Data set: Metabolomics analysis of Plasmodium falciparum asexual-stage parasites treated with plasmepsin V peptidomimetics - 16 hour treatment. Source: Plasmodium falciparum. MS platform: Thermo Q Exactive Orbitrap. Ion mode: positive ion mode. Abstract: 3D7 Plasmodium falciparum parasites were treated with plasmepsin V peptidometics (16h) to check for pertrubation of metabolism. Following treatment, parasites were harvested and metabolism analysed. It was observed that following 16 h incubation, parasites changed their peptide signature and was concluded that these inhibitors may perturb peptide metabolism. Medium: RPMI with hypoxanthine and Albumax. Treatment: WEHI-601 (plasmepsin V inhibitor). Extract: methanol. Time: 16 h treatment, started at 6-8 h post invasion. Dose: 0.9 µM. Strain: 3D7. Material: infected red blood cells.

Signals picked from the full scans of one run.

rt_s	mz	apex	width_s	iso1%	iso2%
411	885.794	5.2e4	42	-	-
411	128.944	4.3e4	7	-	-
411	317.171	4.2e4	63	-	-
411	239.127	3.7e4	46	-	-
412	1242.704	3.7e4	10	-	-
413	780.800	4.3e4	27	-	-
414	134.081	4.5e4	27	-	-
414	885.294	4.1e4	11	-	-
415	926.784	1.3e5	138	-	-
415	833.782	3.6e4	24	-	-
416	146.980	1.5e5	97	-	-
416	124.097	5.7e4	18	-	-
416	128.936	4.1e4	22	-	-
416	128.967	3.9e4	22	-	-
417	107.070	3.7e4	15	-	-
418	769.810	1.0e5	131	-	-
418	717.831	5.1e4	48	-	-
419	128.945	4.0e4	10	-	-
420	128.962	5.5e4	32	-	-
420	782.772	4.4e4	68	-	-
422	1125.748	5.1e4	5	-	-
422	1032.754	3.8e4	49	-	-
423	123.055	4.3e5	14	6	-
424	327.007	5.9e4	89	-	-
425	705.837	1.4e5	161	-	-
425	128.943	4.1e4	16	-	-
428	144.982	2.7e5	105	-	-
428	329.004	6.6e4	70	-	-
428	249.205	4.5e4	59	-	-
428	1011.266	3.7e4	41	-	-
429	257.149	4.3e4	66	-	-
431	199.169	4.5e4	67	-	-
431	128.963	4.2e4	26	-	-
431	780.545	4.0e4	31	-	-
432	223.096	2.1e5	103	17	-
435	128.937	4.8e4	4	-	-
435	128.970	3.7e4	27	-	-
436	158.154	4.6e4	81	-	-
436	241.154	4.4e4	69	-	-
438	215.175	4.1e4	25	-	-
443	365.206	3.7e4	62	-	-
447	234.133	2.4e5	112	-	-
448	192.138	1.8e5	73	-	-
449	218.110	4.9e4	73	-	-
449	173.128	4.4e4	8	-	-
449	256.165	3.8e4	7	-	-
450	231.185	4.3e4	64	-	-
450	429.376	4.3e4	40	-	-
451	239.138	2.3e5	7	-	-
451	114.091	1.9e5	18	-	-
451	546.353	1.3e5	6	42	-
451	143.118	1.1e5	7	-	-
451	165.113	9.2e4	15	-	-
451	193.143	5.5e4	48	-	-
451	231.251	5.2e4	5	-	-
451	191.164	3.8e4	4	-	-
452	151.032	2.3e5	6	-	-
452	426.357	1.9e5	25	-	-
452	177.054	1.7e5	5	-	-
452	239.089	1.1e5	45	-	-
452	216.159	5.8e4	3	-	-
452	129.102	5.6e4	10	-	-
452	157.083	5.1e4	22	-	-
453	195.122	3.7e5	8	-	-
453	522.354	1.7e5	6	-	-
453	518.321	2.6e5	7	-	-
454	100.109	2.8e5	5	-	-
455	404.233	2.4e5	5	-	-
455	271.139	2.1e5	5	-	-
455	118.830	1.9e5	4	-	-
455	113.585	1.4e5	4	-	-
456	399.027	3.0e5	4	-	-
456	272.233	2.5e5	5	-	-
456	177.127	1.8e5	136	-	-
457	250.006	3.9e5	7	-	-
457	361.138	3.6e5	3	-	-
457	526.374	3.6e5	3	-	-
457	356.279	3.3e5	145	-	-
457	412.796	2.9e5	3	-	-
457	476.251	2.9e5	4	-	-
457	85.064	2.9e5	3	-	-
458	227.677	3.1e5	5	-	-
458	691.416	2.5e5	4	54	-
458	835.665	2.1e5	4	-	-
458	231.123	1.7e5	3	-	-
458	263.096	1.6e5	3	-	-
459	166.050	3.8e5	8	-	-
459	321.062	2.9e5	5	-	-
459	760.582	2.4e5	23	46	-
459	299.081	2.4e5	4	-	-
459	669.935	1.4e5	5	-	-
459	837.676	1.1e5	4	-	-
459	355.970	8.3e4	5	-	-
459	163.042	7.2e4	4	-	-
460	184.060	2.9e5	5	-	-
460	300.204	1.1e5	9	-	-
460	786.596	9.6e4	12	-	-
460	128.070	7.9e4	25	-	-
460	784.579	7.6e4	7	-	-
460	236.072	6.5e4	6	-	-
460	138.055	6.1e4	4	-	-
461	289.998	9.0e4	6	-	-
461	139.050	4.7e4	4	-	-
462	266.138	1.1e5	9	-	-
463	592.832	9.8e4	10	-	-
463	758.565	9.5e4	21	-	-
463	734.565	6.0e4	12	-	-
463	517.865	4.7e4	13	-	-
463	271.074	4.3e4	4	-	-
464	304.299	2.4e5	21	31	-
464	130.957	6.6e4	9	-	-
464	762.594	6.5e4	14	-	-
464	116.070	5.4e4	8	-	-
464	787.600	4.4e4	45	-	-
465	231.097	9.0e4	9	-	-
465	216.086	7.7e4	9	-	-
465	1116.732	4.3e4	8	-	-
465	231.185	4.1e4	24	-	-
465	1063.744	3.8e4	6	-	-
466	610.864	3.0e5	85	-	-
466	244.154	1.5e5	10	-	-
466	862.810	1.1e5	69	-	-
466	685.828	9.7e4	21	-	-
466	194.084	6.2e4	7	-	-
466	698.787	6.1e4	10	-	-
466	790.319	4.2e4	17	-	-
466	600.403	3.6e4	10	-	-
466	124.039	2.5e5	11	-	-
466	250.118	1.1e5	124	-	-
466	189.123	7.8e4	16	-	-
466	435.854	5.2e4	9	-	-
466	213.123	4.2e4	14	-	-
466	177.054	4.0e4	9	-	-
467	269.160	1.1e5	25	-	-
467	780.802	5.5e4	6	-	-
467	475.872	4.6e4	12	-	-
467	228.083	4.5e4	9	-	-
468	552.810	2.0e5	115	-	-
468	676.809	1.0e5	68	-	-
468	208.938	9.3e4	78	-	-
468	295.165	5.9e4	9	-	-
468	128.968	5.3e4	10	-	-
468	455.159	4.9e4	8	-	-
468	927.285	4.2e4	7	-	-
468	528.854	3.7e4	6	-	-
468	844.774	3.7e4	10	-	-
469	570.846	2.1e5	100	-	-
469	486.835	1.4e5	13	-	-
469	1189.720	7.9e4	14	-	-
469	760.790	5.2e4	14	-	-
470	548.865	4.4e5	105	-	-
470	778.828	2.6e5	102	8	-
470	134.060	1.5e5	11	-	-
470	738.810	1.4e5	110	-	-
470	129.957	1.3e5	109	-	-
470	1114.755	8.6e4	34	-	-
470	196.078	4.9e4	7	-	-
470	340.203	4.7e4	16	-	-
470	142.086	4.1e4	37	-	-
471	1030.775	1.2e5	93	-	-
471	906.774	9.2e4	15	-	-
471	340.338	7.0e4	7	-	-
471	128.971	6.7e4	8	-	-
471	1011.266	5.4e4	5	-	-
471	453.237	5.3e4	13	-	-
471	720.772	4.1e4	10	-	-
472	212.935	3.4e5	104	-	-
472	1010.765	1.4e5	92	-	-
472	559.856	8.8e4	19	-	-
472	581.837	6.1e4	9	-	-
472	717.330	4.6e4	8	-	-
472	665.818	4.2e4	8	-	-
472	580.365	4.1e4	12	-	-
473	196.064	4.1e5	14	-	-
473	382.178	1.7e5	12	-	-
473	946.792	1.5e5	55	-	-
473	590.854	1.2e5	8	-	-
473	864.783	6.7e4	9	-	-
473	128.936	6.4e4	12	-	-
473	227.138	5.0e4	21	-	-
473	365.206	5.0e4	12	-	-
473	153.074	4.3e4	9	-	-
473	218.046	4.0e4	9	-	-
474	1021.755	7.6e4	16	-	-
474	280.161	4.2e4	5	-	-
475	358.918	4.0e5	108	-	-
475	274.934	2.8e5	110	-	-
475	424.863	2.4e5	96	-	-
475	352.754	6.8e4	10	-	-
475	717.829	5.3e4	25	-	-
475	118.122	4.9e4	7	-	-
475	116.070	4.1e4	24	-	-
475	447.848	3.9e4	17	-	-
475	146.081	3.9e4	8	-	-
476	486.867	2.7e5	106	-	-
476	150.055	1.5e5	9	-	-
476	537.873	1.0e5	13	-	-
476	171.149	1.0e5	84	-	-
476	400.243	9.7e4	123	-	-
476	990.755	9.6e4	25	-	-
